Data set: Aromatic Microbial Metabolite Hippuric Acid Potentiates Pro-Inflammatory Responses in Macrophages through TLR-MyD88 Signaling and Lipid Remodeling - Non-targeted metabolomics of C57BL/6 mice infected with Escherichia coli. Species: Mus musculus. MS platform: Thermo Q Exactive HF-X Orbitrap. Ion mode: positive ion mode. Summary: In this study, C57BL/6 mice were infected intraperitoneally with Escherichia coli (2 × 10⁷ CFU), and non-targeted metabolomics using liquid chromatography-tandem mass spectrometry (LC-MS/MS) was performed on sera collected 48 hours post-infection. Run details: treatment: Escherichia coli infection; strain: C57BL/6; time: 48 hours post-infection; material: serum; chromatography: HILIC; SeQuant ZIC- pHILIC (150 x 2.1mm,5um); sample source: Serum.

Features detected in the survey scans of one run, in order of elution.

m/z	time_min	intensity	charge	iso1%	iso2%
315.2324	1.30	1.9e6	1	18	-
223.1697	1.30	1.8e6	1	17	22
175.1486	1.30	1.8e6	-	-	-
81.0701	1.30	1.8e6	-	-	-
147.0809	1.30	1.8e6	-	-	-
173.1330	1.30	1.7e6	-	-	-
409.3320	1.30	1.5e6	1	31	-
213.1643	1.30	1.5e6	-	-	-
187.1123	1.30	1.5e6	-	-	-
167.1071	1.30	1.3e6	-	-	-
149.1329	1.30	1.2e6	-	-	-
298.2749	1.30	1.2e6	-	-	-
364.2852	1.30	1.0e6	-	-	-
291.2113	1.30	9.3e5	-	-	-
135.0808	1.30	9.2e5	-	-	-
187.1486	1.30	9.1e5	-	-	-
81.8068	1.30	9.1e5	-	-	-
183.1174	1.30	9.0e5	-	-	-
143.0859	1.30	8.9e5	-	-	-
157.1016	1.30	8.9e5	-	-	-
177.0915	1.30	8.5e5	-	-	-
411.3224	1.30	8.5e5	-	-	-
599.5045	1.30	7.8e5	-	-	-
345.2431	1.30	7.2e5	-	-	-
189.1642	1.30	7.2e5	-	-	-
209.1541	1.30	7.1e5	-	-	-
257.1905	1.30	7.0e5	-	-	-
81.8075	1.30	6.9e5	-	-	-
243.1749	1.30	6.6e5	-	-	-
348.2904	1.30	6.6e5	-	-	-
169.1017	1.30	6.3e5	-	-	-
215.1436	1.30	6.1e5	-	-	-
273.1855	1.30	6.0e5	-	-	-
141.0703	1.30	5.9e5	-	-	-
585.3759	1.30	5.9e5	-	-	-
307.2636	1.30	5.8e5	-	-	-
217.1592	1.30	5.6e5	-	-	-
231.1386	1.30	5.5e5	-	-	-
351.2900	1.30	5.2e5	-	-	-
173.0965	1.30	5.1e5	-	-	-
76.0576	1.30	5.1e5	-	-	-
197.1330	1.30	4.9e5	-	-	-
522.3072	1.30	4.9e5	-	-	-
203.1800	1.30	4.8e5	-	-	-
291.2325	1.30	4.7e5	-	-	-
203.1436	1.30	4.6e5	-	-	-
449.1499	1.30	4.5e5	-	-	-
416.7586	1.30	4.3e5	-	-	-
333.2792	1.30	4.1e5	-	-	-
287.2375	1.30	4.0e5	-	-	-
211.1487	1.30	3.9e5	-	-	-
217.1228	1.30	3.8e5	-	-	-
231.1750	1.30	3.7e5	-	-	-
547.2197	1.30	3.5e5	-	-	-
466.1763	1.30	3.4e5	-	-	-
167.1435	1.30	2.9e5	-	-	-
338.2695	1.32	6.8e6	1	17	-
105.0702	1.32	5.3e6	1	9	-
133.1015	1.32	3.6e6	1	10	-
283.2062	1.32	3.5e6	1	22	-
119.0859	1.32	3.1e6	-	-	-
161.1329	1.32	3.0e6	1	13	-
179.1071	1.32	2.9e6	1	13	-
336.2539	1.32	2.9e6	1	20	-
299.2588	1.32	2.8e6	1	19	-
267.2113	1.32	2.8e6	1	24	-
221.1542	1.32	2.6e6	1	16	-
118.0654	1.32	2.4e6	-	-	-
237.1854	1.32	2.4e6	1	14	-
205.1228	1.32	2.4e6	1	16	-
75.8068	1.32	2.3e6	-	-	-
219.1385	1.32	2.3e6	-	-	-
272.2226	1.32	2.2e6	-	-	-
193.1229	1.32	2.2e6	-	-	-
207.1385	1.32	2.2e6	-	-	-
163.1485	1.32	2.2e6	-	-	-
281.2481	1.32	2.1e6	1	14	-
318.2435	1.32	2.1e6	1	18	-
159.1173	1.32	2.0e6	-	-	-
235.1698	1.32	2.0e6	-	-	-
75.8075	1.32	1.8e6	-	-	-
295.2274	1.32	1.7e6	-	-	-
201.1279	1.32	1.6e6	-	-	-
93.0702	1.32	1.6e6	-	-	-
416.2286	1.32	1.6e6	1	26	-
201.1643	1.32	1.6e6	-	-	-
129.0702	1.32	1.6e6	-	-	-
137.1329	1.32	1.6e6	-	-	-
249.1855	1.32	1.5e6	-	-	-
325.2169	1.32	1.5e6	1	22	-
233.1542	1.32	1.5e6	-	-	-
191.1072	1.32	1.4e6	-	-	-
343.2251	1.32	1.4e6	-	-	-
316.2852	1.32	1.3e6	-	-	-
149.0965	1.32	1.3e6	-	-	-
165.0915	1.32	1.2e6	-	-	-
265.1957	1.32	1.2e6	-	-	-
175.1122	1.32	1.0e6	-	-	-
299.2013	1.32	9.8e5	-	-	-
199.1487	1.32	9.8e5	-	-	-
322.2748	1.32	8.7e5	-	-	-
385.3065	1.32	8.7e5	-	-	-
171.1172	1.32	8.0e5	-	-	-
354.2644	1.32	7.9e5	-	-	-
229.1593	1.32	7.8e5	-	-	-
321.2430	1.32	7.7e5	-	-	-
115.0546	1.32	7.4e5	-	-	-
185.1330	1.32	6.9e5	-	-	-
367.2250	1.32	6.6e5	-	-	-
189.1279	1.32	6.0e5	-	-	-
344.2285	1.32	5.9e5	-	-	-
311.2374	1.32	5.9e5	-	-	-
128.0624	1.32	5.7e5	-	-	-
340.2853	1.32	5.6e5	-	-	-
296.2590	1.32	5.6e5	-	-	-
293.2117	1.32	5.2e5	-	-	-
155.0859	1.32	5.2e5	-	-	-
323.2586	1.32	5.2e5	-	-	-
261.2218	1.32	5.2e5	-	-	-
243.2114	1.32	4.9e5	-	-	-
253.2531	1.32	4.9e5	-	-	-
245.1541	1.32	4.9e5	-	-	-
75.3030	1.32	4.8e5	-	-	-
265.2167	1.32	4.6e5	-	-	-
79.0545	1.32	4.5e5	-	-	-
341.2095	1.32	4.4e5	-	-	-
76.0583	1.32	4.4e5	-	-	-
177.1642	1.32	4.4e5	-	-	-
241.1957	1.32	4.4e5	-	-	-
424.3065	1.32	4.3e5	-	-	-
215.1799	1.32	4.0e5	-	-	-
106.0655	1.32	3.9e5	-	-	-
277.2168	1.34	4.2e6	1	20	-
79.3840	1.34	3.1e6	-	-	-
297.2431	1.34	1.9e6	1	20	-
319.2274	1.34	1.6e6	-	-	-
263.2011	1.34	1.5e6	-	-	-
271.2272	1.34	1.1e6	-	-	-
275.1691	1.34	9.2e5	-	-	-
275.2012	1.34	8.7e5	-	-	-
251.2010	1.34	8.0e5	-	-	-
253.2167	1.34	6.6e5	-	-	-
317.2116	1.34	5.8e5	-	-	-
314.2694	1.34	5.1e5	-	-	-
205.1592	1.34	4.7e5	-	-	-
312.2539	1.34	4.6e5	-	-	-
625.2669	1.34	4.2e5	-	-	-
330.2643	1.34	3.8e5	-	-	-
410.3273	1.34	3.5e5	-	-	-
217.1956	1.34	3.5e5	-	-	-
237.2218	1.34	3.5e5	-	-	-
181.1592	1.34	3.2e5	-	-	-
382.2960	1.34	3.0e5	-	-	-
341.3058	1.34	2.9e5	-	-	-
483.6474	1.35	1.0e6	3	60	-
415.3210	1.35	8.1e5	-	-	-
332.2800	1.35	7.1e5	-	-	-
268.1547	1.35	6.4e5	-	-	-
255.2323	1.35	5.8e5	-	-	-
432.1930	1.35	5.7e5	-	-	-
267.1959	1.35	5.0e5	-	-	-
363.2535	1.35	4.9e5	-	-	-
281.2116	1.35	4.1e5	-	-	-
79.3842	1.37	6.6e6	-	-	-
529.2554	1.37	6.0e6	1	28	-
663.4549	1.37	5.4e6	1	48	11
259.1697	1.37	5.0e6	1	17	-
79.3848	1.37	4.6e6	-	-	-
498.8046	1.37	4.2e6	2	65	-
654.3332	1.37	3.8e6	1	37	-
585.3181	1.37	3.8e6	1	38	-
389.2544	1.37	3.5e6	3	49	-
79.4956	1.37	3.0e6	-	-	-
332.8721	1.37	2.6e6	3	71	-
680.4814	1.37	2.6e6	1	40	-
363.1920	1.37	2.3e6	-	-	-
637.3067	1.37	2.3e6	1	42	-
178.6154	1.37	2.2e6	-	-	-
712.4546	1.37	2.1e6	-	-	-
427.2651	1.37	2.0e6	3	97	-
730.4649	1.37	2.0e6	1	49	-
79.4963	1.37	1.9e6	-	-	-
178.6179	1.37	1.8e6	-	-	-
713.4606	1.37	1.7e6	-	-	-
447.3841	1.37	1.3e6	-	-	-
583.3781	1.37	1.3e6	2	67	-
445.3684	1.37	1.2e6	-	-	-
141.0662	1.37	1.1e6	-	-	-
178.8662	1.37	9.8e5	-	-	-
219.1748	1.37	9.3e5	-	-	-
640.3941	1.37	7.8e5	-	-	-
362.9873	1.37	7.8e5	-	-	-
178.8688	1.37	7.6e5	-	-	-
52.5760	1.37	7.5e5	-	-	-
292.1927	1.37	7.5e5	-	-	-
445.6369	1.37	7.0e5	-	-	-
455.1818	1.37	6.4e5	-	-	-
427.2524	1.37	5.4e5	-	-	-
320.9517	1.37	4.5e5	-	-	-
309.5369	1.37	3.8e5	-	-	-
513.8100	1.37	3.7e5	-	-	-
294.8616	1.39	6.6e6	3	44	-
357.2152	1.39	5.3e6	2	39	-
107.0494	1.39	4.3e6	-	-	-
272.1861	1.39	2.4e6	-	-	-
425.7754	1.39	2.2e6	2	56	-
502.3171	1.39	2.2e6	1	34	-
391.2848	1.39	2.0e6	1	23	-
351.2438	1.39	2.0e6	3	47	-
485.2906	1.39	1.9e6	1	27	-
371.1018	1.39	1.4e6	-	-	-
292.4435	1.39	7.8e5	-	-	-
696.4355	1.39	7.6e5	1	52	-
320.7007	1.39	6.8e5	-	-	-
315.2535	1.39	6.2e5	-	-	-
463.8016	1.39	6.2e5	-	-	-
315.1344	1.39	6.1e5	-	-	-
355.0704	1.39	5.7e5	-	-	-
269.2116	1.39	5.6e5	-	-	-
462.1473	1.39	5.5e5	-	-	-
520.8180	1.39	5.3e5	-	-	-
337.2013	1.39	4.8e5	-	-	-
379.2284	1.39	4.7e5	-	-	-
313.2377	1.39	4.4e5	-	-	-
301.0977	1.39	4.1e5	-	-	-
322.0781	1.39	3.6e5	-	-	-
202.1078	1.39	3.4e5	-	-	-
371.3163	1.39	3.3e5	-	-	-
384.7726	1.41	5.3e6	2	44	-
256.8510	1.41	3.4e6	3	41	-
599.3912	1.41	2.5e6	1	39	-
430.2443	1.41	2.2e6	1	19	-
338.3422	1.41	1.9e6	-	-	-
297.0830	1.41	1.4e6	-	-	-
322.2124	1.41	1.3e6	-	-	-
372.2205	1.41	1.2e6	-	-	-
251.0472	1.41	8.3e5	-	-	-
526.3622	1.41	7.3e5	2	64	-
265.1803	1.41	7.1e5	-	-	-
445.1208	1.41	5.2e5	-	-	-
360.2901	1.41	5.1e5	-	-	-
207.1748	1.41	4.9e5	-	-	-
317.2480	1.41	4.4e5	-	-	-
224.0637	1.41	3.9e5	-	-	-
341.3531	1.41	3.8e5	-	-	-
177.0873	1.41	3.7e5	-	-	-
259.1908	1.41	3.7e5	-	-	-
299.0623	1.41	3.7e5	-	-	-
121.0287	1.41	3.1e5	-	-	-
405.3003	1.41	2.9e5	-	-	-
255.1595	1.43	4.1e6	-	-	-
237.1490	1.43	3.9e6	1	13	-
223.0641	1.43	3.5e6	-	-	-
279.1596	1.43	3.1e6	-	-	-
181.0864	1.43	1.9e6	-	-	-
310.2381	1.43	1.8e6	-	-	-
265.2530	1.43	1.8e6	-	-	-
374.3270	1.43	1.6e6	-	-	-
357.3004	1.43	1.5e6	1	25	-
373.3148	1.43	1.5e6	-	-	-
339.2899	1.43	1.1e6	-	-	-
190.0503	1.43	1.1e6	-	-	-
420.3114	1.43	1.1e6	-	-	-
399.2513	1.43	1.0e6	-	-	-
403.2849	1.43	9.4e5	-	-	-
151.1485	1.43	9.2e5	-	-	-
451.3189	1.43	7.7e5	-	-	-
285.2905	1.43	6.7e5	-	-	-
414.3219	1.43	5.1e5	-	-	-
205.0864	1.43	4.7e5	-	-	-
315.2045	1.43	4.6e5	-	-	-
269.2479	1.43	4.6e5	-	-	-
193.1390	1.43	4.6e5	-	-	-
379.2848	1.43	4.2e5	-	-	-
225.0609	1.43	4.0e5	-	-	-
171.1383	1.43	3.6e5	-	-	-
311.2949	1.43	3.6e5	-	-	-
332.1200	1.43	3.3e5	-	-	-
309.2791	1.43	3.1e5	-	-	-
313.1439	1.45	6.3e6	1	19	-
355.2848	1.45	4.0e6	1	20	-
381.2025	1.45	3.4e6	1	20	-
337.2741	1.45	2.1e6	1	26	-
84.2850	1.45	9.1e5	-	-	-
326.3058	1.45	7.4e5	-	-	-
309.2065	1.45	7.3e5	-	-	-
460.2547	1.45	6.3e5	-	-	-
330.1705	1.45	6.0e5	-	-	-
335.2221	1.45	5.3e5	-	-	-
326.2695	1.45	5.3e5	-	-	-
225.1854	1.45	5.0e5	-	-	-
291.1960	1.45	4.7e5	-	-	-
464.2838	1.45	4.4e5	-	-	-
730.5391	1.45	4.1e5	-	-	-
235.2061	1.45	3.8e5	-	-	-
390.3219	1.45	3.8e5	-	-	-
458.3482	1.45	3.3e5	-	-	-
263.2374	1.47	5.9e6	1	17	-
415.2122	1.47	3.2e6	1	32	-
245.2269	1.47	1.9e6	1	21	-
84.2842	1.47	1.4e6	-	-	-
732.5550	1.47	8.1e5	-	-	-
387.1936	1.47	7.6e5	-	-	-
121.0651	1.47	7.1e5	-	-	-
432.2388	1.47	5.7e5	-	-	-
84.3956	1.47	5.6e5	-	-	-
227.2010	1.47	5.4e5	-	-	-
329.0057	1.47	5.3e5	-	-	-
353.2690	1.47	5.1e5	-	-	-
281.1388	1.47	4.7e5	-	-	-
437.2659	1.47	4.4e5	-	-	-
189.6405	1.47	4.4e5	-	-	-
311.2222	1.47	4.0e5	-	-	-
84.3965	1.47	3.8e5	-	-	-
189.6433	1.47	3.7e5	-	-	-
191.1799	1.47	3.5e5	-	-	-
485.3593	1.48	1.3e6	-	-	-
419.7753	1.48	1.2e6	-	-	-
417.3369	1.48	9.8e5	1	31	-
202.1442	1.48	4.8e5	-	-	-
193.1592	1.48	4.2e5	-	-	-
221.1177	1.48	4.1e5	-	-	-
247.2425	1.48	3.9e5	-	-	-
353.2328	1.48	3.4e5	-	-	-
387.1809	1.50	1.5e6	-	-	-
404.2075	1.50	9.2e5	-	-	-
163.0757	1.50	8.4e5	-	-	-
235.1334	1.50	4.7e5	-	-	-
325.2013	1.50	4.4e5	-	-	-
267.1233	1.50	4.2e5	-	-	-
570.2836	1.50	4.1e5	-	-	-
283.1909	1.50	4.0e5	-	-	-
266.2563	1.50	3.1e5	-	-	-
341.1965	1.50	2.9e5	-	-	-
123.1171	1.52	2.0e6	-	-	-
363.2171	1.52	1.5e6	1	27	-
621.3043	1.52	7.7e5	-	-	-
244.1549	1.52	6.6e5	-	-	-
729.5919	1.52	5.8e5	-	-	-
583.2561	1.52	5.5e5	-	-	-
194.1126	1.52	3.8e5	-	-	-
139.1121	1.54	1.1e6	-	-	-
211.1334	1.54	1.1e6	-	-	-
251.1646	1.54	6.7e5	-	-	-
179.1435	1.54	5.5e5	-	-	-
546.2837	1.54	5.3e5	-	-	-
281.1752	1.54	5.1e5	-	-	-
244.1911	1.54	4.8e5	-	-	-
347.1606	1.54	4.8e5	-	-	-
339.3457	1.54	4.2e5	-	-	-
290.1967	1.54	4.1e5	-	-	-
115.0950	1.54	3.3e5	-	-	-
121.1015	1.56	2.7e6	-	-	-
228.1963	1.56	1.5e6	-	-	-
209.1177	1.56	1.1e6	-	-	-
163.1121	1.56	8.8e5	-	-	-
99.0807	1.56	8.3e5	-	-	-
169.1227	1.56	7.4e5	-	-	-
195.1021	1.56	7.2e5	-	-	-
225.1490	1.56	6.8e5	-	-	-
295.1909	1.56	5.4e5	-	-	-
197.1541	1.56	4.6e5	-	-	-
226.1807	1.56	4.5e5	-	-	-
263.1647	1.56	3.7e5	-	-	-
255.1233	1.56	3.5e5	-	-	-
180.1598	1.56	3.3e5	-	-	-
283.1181	1.56	3.3e5	-	-	-
167.1435	1.56	3.2e5	-	-	-
109.1015	1.58	3.2e6	-	-	-
253.1439	1.58	1.0e6	-	-	-
151.1121	1.58	9.5e5	-	-	-
284.2953	1.58	7.7e5	-	-	-
177.1278	1.58	7.4e5	-	-	-
241.1803	1.58	6.5e5	-	-	-
288.1811	1.58	5.2e5	-	-	-
165.1278	1.58	5.1e5	-	-	-
183.1385	1.58	4.7e5	-	-	-
364.2335	1.58	3.3e5	-	-	-
181.1227	1.60	1.9e6	-	-	-
141.0914	1.60	1.8e6	-	-	-
109.0651	1.60	1.7e6	-	-	-
99.0443	1.60	1.7e6	-	-	-
139.0757	1.60	1.5e6	-	-	-
239.1647	1.60	1.3e6	-	-	-
125.0601	1.60	7.6e5	-	-	-
111.0444	1.60	5.9e5	-	-	-
129.0913	1.60	5.6e5	-	-	-
301.1189	1.60	5.0e5	-	-	-
304.1760	1.60	4.3e5	-	-	-
320.2073	1.60	3.7e5	-	-	-
74.0966	1.60	3.4e5	-	-	-
97.0651	1.61	4.4e6	1	7	-
169.0864	1.61	3.3e6	-	-	-
113.0600	1.61	1.2e6	-	-	-
149.0601	1.61	1.1e6	-	-	-
125.0964	1.61	1.1e6	-	-	-
127.1121	1.61	6.5e5	-	-	-
213.1490	1.61	5.8e5	-	-	-
248.1498	1.61	4.8e5	-	-	-
153.0550	1.61	3.7e5	-	-	-
